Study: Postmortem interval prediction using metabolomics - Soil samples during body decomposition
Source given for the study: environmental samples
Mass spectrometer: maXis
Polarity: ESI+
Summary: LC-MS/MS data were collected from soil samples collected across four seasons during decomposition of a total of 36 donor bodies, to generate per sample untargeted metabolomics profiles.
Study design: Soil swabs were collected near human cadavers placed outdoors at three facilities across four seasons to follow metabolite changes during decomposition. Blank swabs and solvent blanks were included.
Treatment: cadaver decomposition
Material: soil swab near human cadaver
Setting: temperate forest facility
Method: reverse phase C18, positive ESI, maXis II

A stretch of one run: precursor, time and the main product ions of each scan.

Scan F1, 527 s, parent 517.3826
517.382 100
515.460 2
515.367 5
514.418 4
501.388 5
499.245 2
498.839 2
498.348 5
441.371 5
423.940 3
397.178 7
350.650 3
313.776 3
238.182 8
236.068 4
235.117 14
234.126 5
234.103 6
233.112 36
233.082 9
232.972 5
212.131 7
195.139 9
195.105 13
161.091 8
157.197 3
97.104 7

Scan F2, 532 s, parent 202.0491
202.047 100
151.481 5

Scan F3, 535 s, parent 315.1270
256.224 10
255.125 3
154.889 4
149.061 100
149.039 13
149.012 10
105.031 8

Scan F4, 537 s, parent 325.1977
325.195 100
323.151 7
309.204 7
267.096 8
243.142 9
197.080 8
161.137 12
109.104 14
83.089 10

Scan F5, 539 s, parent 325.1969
325.192 100
323.196 11
284.878 5
249.189 4
194.080 8
136.996 11

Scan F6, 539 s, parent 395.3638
393.321 100
393.296 75
380.391 43
377.200 71
375.209 49
360.232 44
353.289 49
351.217 66
325.290 48
290.298 74
270.237 43
268.184 62
254.106 44
253.129 55
241.182 45
213.139 57
195.211 49
181.192 50
161.125 48
159.110 62
158.096 42
151.145 57
149.131 53
146.105 50
145.099 42
133.102 59
118.069 61
93.072 69

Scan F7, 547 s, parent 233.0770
233.227 3
233.074 100
232.116 12

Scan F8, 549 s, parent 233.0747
233.078 100
138.975 4

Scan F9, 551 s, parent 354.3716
354.369 100
338.360 4
315.018 2
283.162 4
230.118 3
215.223 4
213.169 3

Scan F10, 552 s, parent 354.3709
354.366 100
352.358 4
352.345 3
352.167 3
310.295 1
295.192 3
243.254 4
236.089 5
198.161 3
165.095 3
157.101 3
110.972 1

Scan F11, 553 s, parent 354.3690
354.369 100
352.352 6
335.158 7
329.063 6
279.222 9
168.959 5
116.112 8
110.106 8

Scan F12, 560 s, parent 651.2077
649.535 7
649.501 4
648.477 7
634.610 4
616.507 4
570.528 4
563.376 4
554.364 4
437.310 4
395.374 4
368.261 5
367.243 4
356.361 5
350.341 5
339.106 6
339.076 4
338.111 17
337.101 100
336.177 6
314.274 4
314.253 4
271.151 4
261.231 5
258.193 4
247.131 5
243.151 5
177.095 4
167.077 4

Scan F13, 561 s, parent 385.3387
383.352 36
383.322 100
383.245 35
381.875 26
367.312 63
338.363 56
326.298 43
302.301 53
273.218 60
242.187 31
218.202 67
213.151 41
191.103 58
190.958 56
163.132 28
145.089 67
97.067 58

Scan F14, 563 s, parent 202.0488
202.153 16
202.045 100
202.018 23
200.990 36

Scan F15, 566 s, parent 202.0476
202.050 100
202.008 24
201.141 18
201.060 15

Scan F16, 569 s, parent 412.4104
412.414 100
410.359 12
410.330 13
410.056 3
409.405 3
397.313 7
375.393 6
359.361 5
251.242 9
242.229 8
231.118 14
201.136 8
175.099 7
173.099 7
164.138 9
155.094 10
150.132 7
147.067 8
146.972 9
135.116 6
127.080 9
126.138 7
125.126 8
98.111 12

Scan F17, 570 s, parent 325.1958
297.236 67
192.861 100

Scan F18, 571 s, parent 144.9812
144.982 100
121.969 19

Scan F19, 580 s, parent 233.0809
233.355 4
233.076 100
233.039 14

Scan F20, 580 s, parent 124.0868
124.087 100
124.046 3

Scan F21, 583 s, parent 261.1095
261.109 100
229.740 5
225.113 11
203.124 15
189.166 10
158.071 13

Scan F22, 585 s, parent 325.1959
325.197 100
323.187 14
267.123 10
201.095 15

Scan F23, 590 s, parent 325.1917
325.190 100
235.074 10

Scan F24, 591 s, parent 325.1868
309.150 100
286.300 28
284.785 21
274.170 79

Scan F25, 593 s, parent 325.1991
325.196 100
323.192 14
323.148 8
308.143 8
299.119 12
267.149 14
148.937 14
96.114 12
96.092 12

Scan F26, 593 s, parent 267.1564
264.889 17
169.102 35
125.063 100

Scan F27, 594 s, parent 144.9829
131.951 9
121.965 100
103.955 18
103.935 15

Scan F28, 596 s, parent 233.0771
233.078 100
150.057 2
148.059 5
119.961 5

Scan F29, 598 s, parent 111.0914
100.997 100
100.961 13
100.015 78
99.014 49
98.958 89
84.943 32

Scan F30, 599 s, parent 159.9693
159.970 100
157.025 17
150.957 27
148.978 18
148.960 36
141.946 16
141.091 20
135.960 15
131.949 6
125.964 20
124.915 8
116.969 51
115.956 21
112.954 19
90.979 22
88.969 27

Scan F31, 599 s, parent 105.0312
105.035 100
84.930 12

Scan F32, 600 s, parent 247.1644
247.163 63
241.038 2
240.914 3
237.913 2
230.886 5
229.225 4
225.942 5
225.878 4
219.027 5
210.921 5
207.080 5
206.898 4
206.140 6
190.089 4
165.113 5
165.083 4
160.987 6
159.970 5
127.891 6
125.082 3
124.086 100
124.066 24
121.098 6
114.911 3
